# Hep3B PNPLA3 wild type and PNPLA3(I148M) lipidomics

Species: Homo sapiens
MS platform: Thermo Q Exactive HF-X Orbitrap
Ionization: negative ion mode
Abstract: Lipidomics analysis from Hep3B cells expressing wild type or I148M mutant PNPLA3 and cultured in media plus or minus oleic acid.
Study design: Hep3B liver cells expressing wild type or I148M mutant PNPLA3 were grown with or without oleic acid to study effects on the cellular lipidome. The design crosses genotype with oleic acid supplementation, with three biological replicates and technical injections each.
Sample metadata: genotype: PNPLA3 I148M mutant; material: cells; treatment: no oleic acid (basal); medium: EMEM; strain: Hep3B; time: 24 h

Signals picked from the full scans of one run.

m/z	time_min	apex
541.483	16.31	4.1e4
265.148	16.31	3.9e4
868.689	16.33	3.0e5
993.651	16.33	2.5e5
830.674	16.33	1.0e5
1123.608	16.33	6.5e4
1130.630	16.33	6.0e4
900.714	16.33	5.2e4
890.695	16.33	4.9e4
874.664	16.33	4.4e4
797.656	16.34	3.1e5
772.608	16.34	3.0e5
747.618	16.34	1.5e5
642.560	16.34	8.4e4
606.584	16.34	6.9e4
847.649	16.34	6.7e4
1055.621	16.34	6.3e4
971.656	16.34	5.6e4
694.596	16.34	5.1e4
987.634	16.36	1.1e5
894.619	16.36	1.0e5
710.628	16.36	1.0e5
1062.642	16.36	8.0e4
779.622	16.36	5.9e4
750.587	16.36	5.7e4
1034.737	16.37	2.5e5
867.593	16.37	4.0e4
734.593	16.39	6.3e4
857.579	16.39	5.2e4
1102.724	16.39	5.1e4
920.638	16.39	4.6e4
634.579	16.39	4.0e4
1051.828	16.40	1.1e5
1197.613	16.40	4.4e4
983.841	16.42	1.2e5
666.604	16.42	7.4e4
850.634	16.43	1.8e5
248.972	16.43	1.3e5
1221.821	16.43	8.9e4
779.552	16.45	3.9e4
812.620	16.46	2.0e5
1316.767	16.46	1.6e5
711.559	16.46	5.7e4
485.420	16.46	5.4e4
1175.816	16.46	4.6e4
830.608	16.48	2.8e5
1134.788	16.48	1.8e5
248.972	16.48	1.6e5
912.670	16.48	1.2e5
1170.766	16.48	1.1e5
1494.941	16.48	9.8e4
1384.753	16.48	6.1e4
1044.758	16.48	4.7e4
1264.753	16.48	4.3e4
939.681	16.49	7.8e4
737.580	16.49	6.9e4
1310.751	16.49	4.0e4
760.609	16.50	2.8e5
835.682	16.50	6.0e4
682.594	16.50	5.1e4
783.613	16.52	4.1e4
910.660	16.54	3.0e5
632.599	16.54	1.5e5
796.668	16.54	9.5e4
685.544	16.54	7.5e4
874.700	16.55	3.2e5
668.577	16.55	1.5e5
695.595	16.55	8.9e4
852.693	16.55	7.8e4
942.688	16.55	5.4e4
753.532	16.55	4.5e4
792.581	16.55	4.2e4
834.679	16.57	2.0e5
1291.862	16.57	1.9e5
966.686	16.57	8.5e4
863.639	16.57	4.4e4
274.977	16.57	4.1e4
1165.768	16.58	5.4e4
329.233	16.58	4.0e4
776.603	16.60	7.0e4
662.610	16.60	5.4e4
730.577	16.61	1.3e5
708.615	16.61	7.3e4
348.954	16.61	4.2e4
824.618	16.63	3.4e5
861.594	16.66	5.3e4
895.665	16.66	5.0e4
962.687	16.66	4.9e4
848.617	16.67	2.9e5
624.593	16.67	1.1e5
1397.888	16.67	6.7e4
362.941	16.67	5.6e4
674.485	16.67	4.9e4
1208.824	16.67	3.9e4
666.604	16.69	1.7e5
796.630	16.69	1.4e5
728.642	16.69	1.3e5
830.593	16.69	9.1e4
874.655	16.69	7.6e4
692.962	16.69	7.1e4
718.616	16.69	5.9e4
791.611	16.69	4.9e4
786.601	16.70	1.9e5
778.658	16.70	1.5e5
786.661	16.70	7.4e4
859.631	16.70	6.2e4
302.829	16.70	5.2e4
242.995	16.70	5.0e4
294.982	16.70	4.8e4
877.700	16.70	4.4e4
203.941	16.70	4.2e4
963.690	16.70	4.0e4
1191.782	16.70	4.0e4
1340.241	16.72	1.4e5
214.352	16.72	1.3e5
654.605	16.72	1.3e5
1331.215	16.72	1.0e5
446.906	16.72	9.4e4
697.962	16.72	8.3e4
1086.728	16.72	7.8e4
687.339	16.72	6.9e4
588.898	16.72	6.6e4
876.650	16.72	6.4e4
582.881	16.72	4.7e4
722.592	16.73	1.0e5
785.653	16.75	1.4e5
981.651	16.75	1.1e5
719.587	16.75	7.8e4
214.356	16.75	7.6e4
1117.625	16.75	6.1e4
1210.805	16.75	4.5e4
1049.639	16.76	9.0e4
896.637	16.76	8.1e4
851.637	16.76	4.2e4
868.688	16.76	4.2e4
836.618	16.78	3.7e5
1059.891	16.78	1.1e5
858.626	16.78	9.7e4
1125.849	16.78	8.8e4
1001.843	16.78	6.7e4
1008.659	16.78	4.0e4
797.650	16.78	3.9e4
940.671	16.79	2.9e5
826.677	16.79	2.8e5
991.903	16.79	1.4e5
862.656	16.79	8.3e4
732.592	16.79	7.9e4
1097.860	16.81	4.4e4
848.686	16.82	1.2e5
1182.810	16.82	9.1e4
758.608	16.83	1.6e5
900.648	16.83	9.5e4
234.929	16.83	8.3e4
899.695	16.83	6.2e4
1018.680	16.83	5.6e4
861.594	16.83	5.2e4
802.614	16.83	4.8e4
950.692	16.85	3.7e5
836.697	16.85	1.1e5
752.642	16.87	6.0e4
498.153	16.87	5.3e4
640.581	16.87	5.1e4
679.608	16.87	4.7e4
285.909	16.87	4.2e4
228.906	16.88	3.5e5
678.605	16.88	6.5e4
229.906	16.88	5.7e4
809.640	16.90	1.0e5
741.652	16.90	9.7e4
850.632	16.90	8.9e4
1427.899	16.90	4.3e4
1195.814	16.93	1.3e5
1057.749	16.93	1.1e5
936.671	16.93	6.6e4
708.608	16.93	6.1e4
812.620	16.93	5.1e4
348.954	16.93	4.4e4
698.631	16.93	4.0e4
728.643	16.93	3.9e4
824.618	16.94	1.4e5
1083.764	16.94	1.1e5
873.702	16.94	4.2e4
796.630	16.96	4.2e4
1194.810	16.97	1.8e5
894.620	16.97	1.1e5
764.607	16.97	6.2e4
1196.817	16.97	4.8e4
748.608	16.99	3.5e5
680.620	16.99	3.5e5
300.097	16.99	1.4e5
706.636	16.99	1.3e5
774.624	16.99	1.1e5
368.962	16.99	6.8e4
844.647	16.99	4.7e4
872.695	17.00	1.5e5
520.910	17.00	1.1e5
621.601	17.00	9.5e4
669.615	17.00	9.1e4
781.583	17.02	1.2e5
1010.609	17.02	4.7e4
